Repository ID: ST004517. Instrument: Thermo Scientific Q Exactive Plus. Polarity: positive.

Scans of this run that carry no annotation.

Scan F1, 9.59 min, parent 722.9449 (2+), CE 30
273.6790:6
251.6649:9
243.1519:10
229.6520:12
221.1387:26
207.6387:10
199.1253:8
177.1123:42
155.0992:6
133.0860:100
131.0704:8
124.0809:6
117.0912:8
102.0676:9

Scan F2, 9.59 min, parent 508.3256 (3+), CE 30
497.3099:11
482.3007:8
265.1651:9
251.6653:13
243.1524:11
229.6524:13
221.1388:29
207.6384:8
199.1256:19
177.1124:47
155.0991:10
146.0935:7
133.0860:100
124.0807:11

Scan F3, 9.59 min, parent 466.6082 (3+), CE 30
420.2857:16
221.1387:19
199.1256:13
177.1123:49
175.0977:8
156.0770:8
155.0992:13
146.0940:12
133.0860:100
131.0704:14
124.0806:17
110.0713:10
103.0390:43
102.0676:30

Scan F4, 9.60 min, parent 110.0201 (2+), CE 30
135.8096:100
84.3224:99
53.4407:91

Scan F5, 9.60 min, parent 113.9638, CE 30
111.5458:18
97.4276:31
97.4210:29
67.9278:100
67.9239:36
61.8749:15
51.3953:16

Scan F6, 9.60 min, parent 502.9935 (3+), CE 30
731.9612:8
731.4595:15
723.4463:8
722.9480:9
283.1750:7
251.6650:8
243.1517:11
229.6524:7
221.1386:25
199.1253:17
177.1122:47
133.0859:100
131.0704:8
124.0807:11

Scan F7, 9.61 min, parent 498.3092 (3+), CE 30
486.9660:9
481.2898:11
480.9563:20
243.1521:10
229.6529:10
221.1387:24
199.1251:12
177.1122:44
175.0968:11
147.0651:14
133.0859:100
131.0704:17
124.0807:11
103.0390:53

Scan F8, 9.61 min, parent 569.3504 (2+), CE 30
569.3531:25
560.8382:15
546.8398:15
251.6646:9
229.6523:10
221.1381:12
205.1075:10
177.1122:25
133.0859:71
117.0545:9
102.0676:9
89.0598:100
87.0442:23
80.0546:9

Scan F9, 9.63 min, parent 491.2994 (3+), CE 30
283.1752:7
243.1518:6
221.1387:21
199.1255:21
177.1123:50
175.0975:5
168.1069:7
164.1047:9
155.0992:18
146.0939:9
133.0860:100
131.0705:6
124.0807:21
102.0676:32

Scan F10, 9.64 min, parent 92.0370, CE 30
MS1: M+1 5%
89.0021:32
67.9417:100
52.0190:33
51.2124:13

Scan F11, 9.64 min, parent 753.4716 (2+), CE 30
753.4727:74
745.9599:8
745.4612:21
744.9592:41
273.6784:9
251.6651:12
243.1519:8
229.6521:10
221.1389:17
177.1124:39
133.0860:100
131.0705:8
124.0805:7
117.0911:8

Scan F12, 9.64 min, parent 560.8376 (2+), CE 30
243.1519:8
229.6523:5
221.1386:15
205.1074:10
199.1256:8
177.1123:28
133.0860:67
131.0705:5
117.0910:5
117.0547:10
102.0676:7
89.0599:100
87.0442:21
80.0548:7

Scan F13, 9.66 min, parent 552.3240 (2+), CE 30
243.1507:6
221.1383:20
199.1252:19
177.1123:38
155.0993:11
146.0938:5
133.0859:73
131.0708:6
124.0806:10
117.0549:6
102.0676:12
89.0598:100
87.0442:26
80.0547:19

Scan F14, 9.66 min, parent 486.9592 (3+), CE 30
265.1649:9
243.1516:12
229.6521:8
221.1386:32
199.1253:21
177.1122:50
175.0965:9
155.0989:9
146.0939:7
133.0859:100
131.0704:15
124.0807:14
103.0390:47
102.0676:20

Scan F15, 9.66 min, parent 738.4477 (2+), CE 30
738.4484:97
730.4366:20
729.9361:29
721.4294:9
720.9262:11
273.6793:9
251.6646:10
221.1392:11
177.1120:37
147.0650:10
133.0859:100
131.0701:13
117.0909:8
103.0389:69

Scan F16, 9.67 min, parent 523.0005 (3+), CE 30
517.3268:8
511.6503:11
496.9736:7
265.1655:10
251.6647:10
243.1514:18
229.6520:12
221.1387:31
199.1254:20
177.1122:47
155.0991:9
146.0937:7
133.0859:100
124.0808:11

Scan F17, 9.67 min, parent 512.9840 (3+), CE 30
501.3026:9
495.9666:10
495.6331:12
243.1512:9
229.6533:9
221.1386:23
199.1254:12
177.1122:47
175.0966:9
155.0994:8
147.0650:10
133.0859:100
131.0702:16
124.0806:13

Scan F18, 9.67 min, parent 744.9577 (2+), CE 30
273.6782:5
265.1647:5
251.6646:12
243.1519:12
229.6519:12
221.1384:20
207.6394:7
199.1253:6
177.1122:45
175.0965:6
133.0859:100
131.0703:7
124.0804:7
117.0910:10

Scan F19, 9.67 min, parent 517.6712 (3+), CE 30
753.9722:16
753.4734:20
745.4606:7
744.9618:12
251.6649:8
243.1521:15
229.6523:9
221.1388:27
199.1254:16
177.1122:46
155.0994:9
133.0859:100
131.0703:8
124.0807:11

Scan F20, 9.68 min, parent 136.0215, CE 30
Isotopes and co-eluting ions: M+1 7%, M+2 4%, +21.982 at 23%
136.0215:58
105.9369:15
97.4241:100
87.6738:16
87.6076:15
78.3777:17

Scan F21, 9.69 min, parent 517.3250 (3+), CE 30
283.1753:7
265.1654:7
251.6649:7
243.1513:13
229.6514:9
221.1386:32
207.6391:7
199.1253:18
177.1122:47
155.0990:9
146.0937:7
133.0859:100
131.0704:7
124.0807:13

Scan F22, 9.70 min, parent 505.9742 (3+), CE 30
283.1743:7
243.1517:7
221.1387:25
199.6272:5
199.1254:23
177.1122:61
168.1069:5
164.1043:8
155.0992:22
146.0936:12
134.0891:5
133.0859:100
131.0701:6
124.0807:19

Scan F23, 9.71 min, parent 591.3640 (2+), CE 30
591.3701:27
582.8529:15
568.8549:12
251.6656:9
229.6523:9
221.1384:11
205.1078:8
177.1124:27
133.0860:65
117.0910:6
117.0546:7
102.0676:8
89.0598:100
87.0443:19

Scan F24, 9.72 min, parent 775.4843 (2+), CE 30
775.4852:80
767.9736:9
767.4739:27
766.9717:40
273.6779:7
251.6650:12
243.1518:9
229.6521:9
221.1387:14
207.6384:7
177.1122:41
133.0859:100
131.0703:8
117.0910:9

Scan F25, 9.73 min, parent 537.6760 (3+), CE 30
532.0001:10
526.3262:9
273.6776:11
265.1651:10
251.6656:12
243.1517:20
229.6521:13
221.1388:37
199.1253:26
177.1122:50
155.0990:12
133.0860:100
131.0704:9
124.0807:14

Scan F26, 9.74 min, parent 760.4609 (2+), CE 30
760.4627:81
752.4506:19
751.9465:22
273.6798:6
251.6656:9
243.1518:8
229.6519:11
221.1386:16
191.0921:8
177.1124:36
147.0655:11
133.0860:100
131.0703:16
117.0915:8

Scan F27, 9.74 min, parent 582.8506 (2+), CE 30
243.6503:6
243.1516:6
229.6521:7
221.1388:12
205.1076:10
199.1255:10
177.1124:25
133.0860:62
131.0705:5
117.0911:7
117.0546:10
102.0677:7
89.0599:100
87.0443:19

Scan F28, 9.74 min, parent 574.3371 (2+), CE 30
243.1521:9
221.1386:23
199.1257:21
177.1124:41
155.0991:10
146.0940:6
133.0860:75
131.0706:6
124.0807:8
117.0549:6
102.0676:16
89.0598:100
87.0443:24
80.0549:18

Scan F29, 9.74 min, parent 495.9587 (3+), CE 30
243.1516:8
221.1389:27
199.1254:20
177.1123:55
175.0967:11
168.1068:8
155.0992:17
146.0939:10
133.0860:100
131.0703:14
129.0546:12
124.0807:21
109.0572:10
103.0390:45

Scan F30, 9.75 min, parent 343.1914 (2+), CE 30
369.1548:24
325.1287:43
281.1026:49
237.0764:24
229.6090:22
229.1071:100
195.1230:37
133.0860:25
110.5381:22
110.0362:90
97.4230:29
89.0599:59
67.8839:23
67.8798:46

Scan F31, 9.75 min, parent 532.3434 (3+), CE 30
775.9848:12
775.4839:13
767.4706:8
265.1646:8
251.6646:8
243.1516:11
229.6519:8
221.1386:30
199.1254:17
177.1122:45
155.0993:8
133.0859:100
131.0702:6
124.0806:9

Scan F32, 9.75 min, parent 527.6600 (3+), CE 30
516.3137:9
510.6429:12
510.3064:15
243.1519:9
221.1385:24
199.1251:16
191.0912:8
177.1123:45
175.0961:8
155.0990:8
147.0652:12
133.0859:100
131.0704:16
124.0804:13

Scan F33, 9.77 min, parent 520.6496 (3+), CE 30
283.1760:6
265.1648:5
243.1519:7
221.1386:26
199.1254:24
177.1124:59
175.0966:6
164.1044:8
155.0993:20
146.0941:11
133.0860:100
131.0705:7
124.0808:17
117.0912:7

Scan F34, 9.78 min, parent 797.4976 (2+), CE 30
797.4994:83
789.9866:6
789.4861:22
788.9863:33
273.6793:9
251.6653:10
243.1519:7
229.6523:12
221.1388:16
177.1123:37
175.0969:6
133.0860:100
131.0702:9
117.0909:8

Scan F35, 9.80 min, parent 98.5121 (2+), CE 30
131.9744:7
116.9951:8
113.9640:15
96.0093:7
88.0043:7
87.0043:23
81.0702:100
79.0546:35
72.9377:11
71.0497:11
70.0656:15
67.7846:61
57.9355:13
55.0549:12

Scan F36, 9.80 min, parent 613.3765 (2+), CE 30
613.3796:31
604.8651:15
590.8685:17
251.6650:9
229.6522:8
221.1385:13
205.1070:9
177.1122:26
133.0859:70
117.0908:7
117.0548:10
102.0677:10
89.0598:100
87.0442:22

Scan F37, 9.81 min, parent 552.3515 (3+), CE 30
547.0115:9
546.6779:14
541.0007:12
273.6778:11
265.1644:11
251.6655:10
243.1518:12
229.6522:15
221.1384:29
199.1257:12
177.1121:46
155.0990:13
133.0859:100
124.0805:13

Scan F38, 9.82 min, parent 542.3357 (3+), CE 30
530.9916:15
530.6613:9
525.3176:9
243.1522:10
229.6521:10
221.1385:20
199.1254:12
177.1124:46
175.0963:10
155.0989:9
147.0654:11
133.0860:100
131.0703:12
124.0807:13

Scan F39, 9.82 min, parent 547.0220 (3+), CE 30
798.0015:11
797.4969:14
265.1642:6
251.6646:9
243.1518:10
229.6522:11
221.1389:27
207.6392:7
199.1255:15
177.1124:49
155.0992:11
133.0860:100
131.0704:8
124.0809:10

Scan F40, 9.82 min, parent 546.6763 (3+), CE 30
797.9959:8
797.5009:13
265.1649:9
251.6645:10
243.1516:14
229.6524:11
221.1389:30
207.6388:7
199.1253:18
177.1123:53
155.0994:10
133.0860:100
131.0703:6
124.0808:14

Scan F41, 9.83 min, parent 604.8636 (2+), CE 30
243.6494:6
243.1516:6
229.6516:7
221.1386:15
205.1069:10
199.1252:6
177.1122:29
133.0859:67
131.0703:6
124.0808:6
117.0908:7
117.0546:11
89.0598:100
87.0442:22

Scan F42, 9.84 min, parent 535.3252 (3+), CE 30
283.1761:7
243.1519:8
221.1385:22
199.1253:24
177.1121:56
175.0966:5
168.1069:6
164.1043:7
155.0990:19
146.0939:10
133.0859:100
131.0701:7
124.0807:18
117.0909:5

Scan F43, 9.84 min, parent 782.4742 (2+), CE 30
782.4751:100
774.9663:8
774.4600:20
773.9616:35
237.0759:16
229.6516:8
221.1390:12
193.0497:12
177.1122:32
175.0965:8
147.0652:8
133.0859:86
131.0702:13
117.0906:8

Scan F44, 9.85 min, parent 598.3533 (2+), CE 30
598.3547:52
589.8452:15
575.8430:9
243.6503:6
205.1073:12
177.1122:24
147.0652:7
133.0859:65
131.0702:11
117.0910:7
117.0547:31
103.0389:50
89.0598:100
87.0442:49

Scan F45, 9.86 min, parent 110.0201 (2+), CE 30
187.2917:17
150.9546:15
126.0671:15
118.9684:15
116.3336:18
111.6710:16
97.4251:56
69.0737:16
68.2816:100
67.3063:17
66.9182:17

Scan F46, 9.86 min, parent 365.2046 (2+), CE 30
369.1545:16
348.1769:17
325.1286:28
281.1019:24
251.1201:49
237.0756:13
229.1068:16
195.1228:16
193.0495:16
133.0857:13
110.5383:10
110.0362:100
89.0598:44
67.8892:12

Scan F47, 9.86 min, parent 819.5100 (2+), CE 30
819.5110:82
811.9990:8
811.5011:28
810.9973:37
273.6777:8
251.6651:7
221.1388:16
177.1122:36
175.0970:8
155.0988:8
133.0859:100
131.0702:9
124.0807:9
117.0910:9

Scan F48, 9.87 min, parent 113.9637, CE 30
97.4243:52
89.6975:12
67.8968:100
61.6786:11
53.6007:11

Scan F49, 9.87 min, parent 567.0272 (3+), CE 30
561.6884:10
561.3515:13
273.6775:8
251.6652:12
243.1518:13
229.6518:12
221.1387:24
207.6387:8
199.1256:15
177.1123:45
155.0991:9
133.0860:100
131.0703:8
124.0807:10

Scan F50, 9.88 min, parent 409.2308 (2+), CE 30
608.3889:6
591.3566:8
237.0753:6
221.1387:6
194.0530:10
193.0494:100
177.1125:9
149.0234:31
133.0859:28
117.0546:12
89.0597:45
87.0441:7
73.0290:6
59.0500:5

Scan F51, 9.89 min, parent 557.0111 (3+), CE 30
545.6639:17
545.3334:13
251.6645:9
243.1524:10
229.6522:10
221.1384:27
199.1254:12
177.1121:51
175.0967:11
147.0652:10
133.0859:100
131.0701:13
124.0808:11
117.0909:9

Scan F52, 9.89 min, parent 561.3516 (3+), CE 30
819.5120:10
273.6778:8
265.1648:9
251.6653:8
243.1516:14
229.6519:12
221.1387:33
207.6386:7
199.1253:17
177.1122:51
155.0990:9
133.0859:100
131.0702:9
124.0806:10

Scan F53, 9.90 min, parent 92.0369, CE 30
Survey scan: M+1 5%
89.0021:27
68.0499:100
52.0188:51

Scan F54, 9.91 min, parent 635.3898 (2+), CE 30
635.3908:51
627.3800:10
626.8781:17
612.8800:14
251.6647:8
243.6494:9
229.6517:9
221.1387:11
205.1072:14
177.1121:27
133.0859:73
117.0909:9
117.0546:9
89.0598:100

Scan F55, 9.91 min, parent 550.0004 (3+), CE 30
283.1757:7
243.1520:11
221.1388:30
199.1255:29
177.1123:62
175.0968:6
168.1070:6
164.1045:8
155.0992:22
146.0939:11
133.0860:100
131.0703:7
124.0807:20
117.0911:6

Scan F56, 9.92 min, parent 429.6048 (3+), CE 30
635.3925:8
265.1650:9
243.6513:11
243.1522:12
221.1392:26
205.1078:11
199.1258:16
177.1122:40
155.0991:10
133.0860:92
124.0809:12
117.0548:21
102.0675:20
89.0599:100

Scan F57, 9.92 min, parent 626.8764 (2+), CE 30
502.2566:10
377.1702:9
229.6527:10
229.1545:15
221.1385:15
205.1077:14
199.1254:12
177.1122:36
133.0860:74
131.0707:7
117.0910:9
117.0547:13
89.0598:100
87.0442:26

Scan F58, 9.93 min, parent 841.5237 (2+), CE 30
841.5248:77
834.0164:11
833.5148:31
833.0109:36
273.6776:8
251.6640:8
229.6520:9
221.1385:15
177.1121:37
175.0969:7
133.0859:100
131.0704:9
124.0805:8
117.0912:8

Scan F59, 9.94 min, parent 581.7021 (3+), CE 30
576.3618:12
576.0264:12
570.3519:9
273.6785:9
265.1652:8
251.6645:13
243.1516:14
229.6521:12
221.1385:24
199.1253:16
177.1122:46
155.0990:10
133.0859:100
124.0806:11

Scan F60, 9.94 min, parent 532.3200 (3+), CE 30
243.1523:11
236.6403:11
235.1179:10
221.1382:26
199.1246:12
191.0911:14
177.1122:63
175.0965:10
147.0653:12
134.0892:11
133.0860:100
131.0705:20
129.0545:12
124.0804:10

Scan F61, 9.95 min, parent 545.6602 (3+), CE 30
529.3611:7
265.1640:9
243.1516:13
229.6514:7
221.1386:29
199.1254:19
177.1122:52
175.0968:8
155.0991:12
133.0859:100
131.0703:13
129.0544:6
124.0806:14
117.0910:12

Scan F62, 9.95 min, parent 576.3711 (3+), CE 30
842.0292:11
841.5242:12
273.6775:8
265.1649:8
251.6647:14
243.1514:13
229.6519:14
221.1386:29
207.6388:7
199.1251:17
177.1122:56
155.0991:10
133.0859:100
124.0806:9

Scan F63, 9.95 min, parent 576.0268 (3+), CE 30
841.5228:8
273.6778:7
265.1649:11
251.6649:13
243.1519:15
229.6520:13
221.1387:31
207.6385:8
199.1252:15
177.1122:53
155.0990:9
133.0859:100
131.0702:8
124.0807:9

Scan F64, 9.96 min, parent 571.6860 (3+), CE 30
560.3433:14
560.0082:16
251.6651:10
243.1513:10
229.6518:11
221.1387:24
199.1255:14
177.1123:49
175.0967:12
147.0652:15
133.0859:100
131.0702:13
129.0546:10
124.0807:13

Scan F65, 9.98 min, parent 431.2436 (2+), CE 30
652.4123:9
635.3852:5
238.0797:4
237.0760:34
194.0531:9
193.0496:100
177.1120:8
149.0235:28
133.0859:20
110.0360:4
89.0598:39
87.0442:6
73.0288:3
68.1447:4

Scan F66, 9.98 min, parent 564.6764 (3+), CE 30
283.1758:8
243.1518:10
221.1388:29
199.1254:31
177.1123:56
175.0963:6
168.1070:6
164.1046:8
155.0992:20
146.0939:11
133.0860:100
131.0704:7
124.0808:20
117.0911:8

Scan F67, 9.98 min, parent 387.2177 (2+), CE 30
370.1934:11
369.1544:17
325.1281:17
295.1469:11
281.1022:22
273.1336:53
251.1209:13
237.0760:12
193.0497:16
133.0861:14
110.5380:10
110.0363:100
89.0598:40
88.0232:10

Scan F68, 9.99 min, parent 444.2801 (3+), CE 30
423.5991:13
243.1524:11
229.6522:10
221.1389:26
205.1072:11
199.1253:19
193.0502:15
177.1123:55
155.0994:11
133.0860:100
124.0807:12
117.0912:8
117.0547:13
102.0676:19

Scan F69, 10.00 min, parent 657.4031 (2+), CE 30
657.4043:100
649.3928:14
648.8904:38
634.8940:16
251.6649:11
243.6491:10
229.6517:11
221.1386:16
205.1071:20
177.1122:38
133.0859:100
117.0910:10
117.0546:13
102.0675:13

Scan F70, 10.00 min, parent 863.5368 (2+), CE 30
863.5380:79
856.0298:11
855.5266:35
855.0223:24
273.6778:7
251.6650:11
229.6525:8
221.1390:13
177.1121:34
175.0964:6
134.0893:5
133.0859:100
131.0705:9
124.0806:6

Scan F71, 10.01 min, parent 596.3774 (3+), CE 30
591.0368:16
590.7036:21
471.2687:13
273.6781:10
265.1653:9
251.6648:12
243.1515:13
229.6521:11
221.1388:27
199.1254:16
177.1123:51
155.0993:9
133.0859:100
124.0809:12

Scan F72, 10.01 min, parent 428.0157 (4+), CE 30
283.1746:7
265.1654:7
243.1528:10
221.1389:21
199.1252:20
177.1122:49
175.0967:6
168.1074:7
164.1046:6
155.0992:19
146.0940:8
133.0859:100
131.0701:7
124.0807:17

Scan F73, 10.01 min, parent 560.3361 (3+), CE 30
265.1654:9
243.1517:15
221.1385:29
199.1254:23
177.1122:51
175.0966:8
155.0990:11
147.0654:6
146.0942:7
133.0859:100
131.0704:14
129.0544:9
124.0806:11
117.0910:7

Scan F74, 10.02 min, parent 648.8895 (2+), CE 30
251.6646:8
249.1336:8
243.6494:11
243.1507:12
229.6517:10
221.1384:20
207.6385:11
205.1073:15
199.1259:13
177.1123:42
133.0859:100
117.0912:8
117.0546:27
102.0678:7

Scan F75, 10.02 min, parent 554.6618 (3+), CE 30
283.1762:7
243.1511:8
221.1387:29
199.1254:25
177.1122:57
175.0967:9
164.1043:7
155.0991:17
146.0939:10
133.0859:100
131.0702:14
129.0546:10
124.0807:19
117.0910:8

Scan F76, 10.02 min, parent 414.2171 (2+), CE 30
238.0793:12
237.0758:100
194.0532:7
193.0495:85
177.1123:13
151.0753:10
149.0234:42
133.0859:35
126.0219:5
110.0362:19
89.0598:67
88.0233:5
87.0441:11
67.8182:8

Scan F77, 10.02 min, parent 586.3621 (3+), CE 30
586.3650:13
575.0190:18
574.6846:17
243.1520:9
221.1385:24
199.1256:14
177.1124:48
175.0968:11
155.0992:10
147.0655:11
133.0860:100
131.0705:16
129.0547:10
124.0807:13

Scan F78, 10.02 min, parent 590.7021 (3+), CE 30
283.1754:9
273.6781:9
265.1650:9
251.6653:12
243.1518:13
229.6522:12
221.1389:33
207.6390:10
199.1255:17
177.1124:55
155.0991:11
146.0942:7
133.0860:100
124.0806:9

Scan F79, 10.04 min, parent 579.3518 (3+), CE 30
283.1756:7
265.1644:6
243.1519:12
221.1388:33
199.1255:28
177.1123:61
175.0969:5
168.1071:7
164.1047:9
155.0992:21
146.0940:13
133.0860:100
131.0704:8
124.0808:19

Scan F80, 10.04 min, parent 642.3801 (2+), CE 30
642.3831:88
634.3704:9
633.8671:21
619.8673:10
303.1705:27
243.6505:9
205.1076:11
177.1125:26
133.0859:80
131.0705:13
117.0548:30
103.0391:61
102.0679:9
89.0598:100

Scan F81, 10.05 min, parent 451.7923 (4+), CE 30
335.2379:6
283.1750:7
270.8403:6
265.1652:9
251.6647:6
243.1514:12
229.6523:6
221.1386:28
199.1253:20
177.1123:55
155.0993:16
146.0941:11
134.0892:7
133.0860:100

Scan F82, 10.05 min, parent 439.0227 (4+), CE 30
283.1761:7
265.1643:8
243.1518:13
221.6401:6
221.1387:28
199.1254:20
177.1123:53
168.1069:5
155.0991:18
146.0938:10
134.0888:7
133.0859:100
131.0705:6
124.0808:21

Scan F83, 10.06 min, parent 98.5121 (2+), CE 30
131.9743:8
113.9639:23
90.9476:6
88.0046:13
87.0043:33
81.0702:100
79.0547:35
72.9376:14
70.0657:17
68.0741:44
57.9356:11
55.0549:18
51.2235:7

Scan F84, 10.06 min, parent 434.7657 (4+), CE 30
327.2017:5
283.1758:8
243.1525:4
221.1387:20
199.1255:15
178.1154:4
177.1122:57
175.0960:4
168.1067:7
164.1046:7
155.0991:16
146.0939:16
133.0860:100
124.0807:23

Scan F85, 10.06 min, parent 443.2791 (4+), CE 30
372.2620:10
354.2515:15
283.1754:8
265.1660:9
243.1516:14
221.1389:34
199.1254:23
177.1123:59
168.1070:6
155.0991:14
146.0938:10
134.0890:7
133.0860:100
124.0807:16

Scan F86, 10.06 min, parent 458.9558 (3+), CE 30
438.2726:11
265.1646:8
251.6655:8
243.1520:12
221.1388:26
205.1078:11
199.1254:18
177.1122:45
155.0991:11
146.0942:10
133.0860:100
131.0705:8
124.0807:13
102.0676:21

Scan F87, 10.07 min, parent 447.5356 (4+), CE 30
429.3095:6
283.1755:8
265.1646:7
243.1517:13
221.6403:7
221.1389:43
207.6386:6
199.1255:20
177.1123:58
155.0993:15
149.0232:7
146.0937:9
133.0860:100
124.0807:20

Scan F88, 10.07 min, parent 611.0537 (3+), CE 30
605.7134:14
605.3790:27
599.7020:8
273.6781:10
265.1648:9
251.6651:15
243.1517:15
229.6519:15
221.1386:27
207.6385:9
199.1255:14
177.1122:50
155.0990:9
133.0859:100

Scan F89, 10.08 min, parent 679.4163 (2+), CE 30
679.4174:86
671.4080:12
670.9033:26
656.9056:14
251.6652:10
243.6495:9
229.6519:10
221.1390:12
205.1072:16
177.1122:35
133.0859:100
131.0702:8
117.0912:12
117.0546:13

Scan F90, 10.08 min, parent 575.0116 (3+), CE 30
283.1753:6
265.1644:8
243.1515:12
221.1388:29
199.1254:19
177.1122:58
175.0967:9
155.0991:11
147.0650:6
146.0937:8
133.0859:100
131.0703:15
129.0550:8
124.0807:12

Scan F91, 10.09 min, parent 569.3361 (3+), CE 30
283.1763:7
265.1645:9
243.1517:9
221.1390:34
199.1255:23
177.1123:59
175.0967:7
168.1069:8
155.0993:16
146.0938:14
133.0860:100
131.0703:15
129.0548:8
124.0807:17
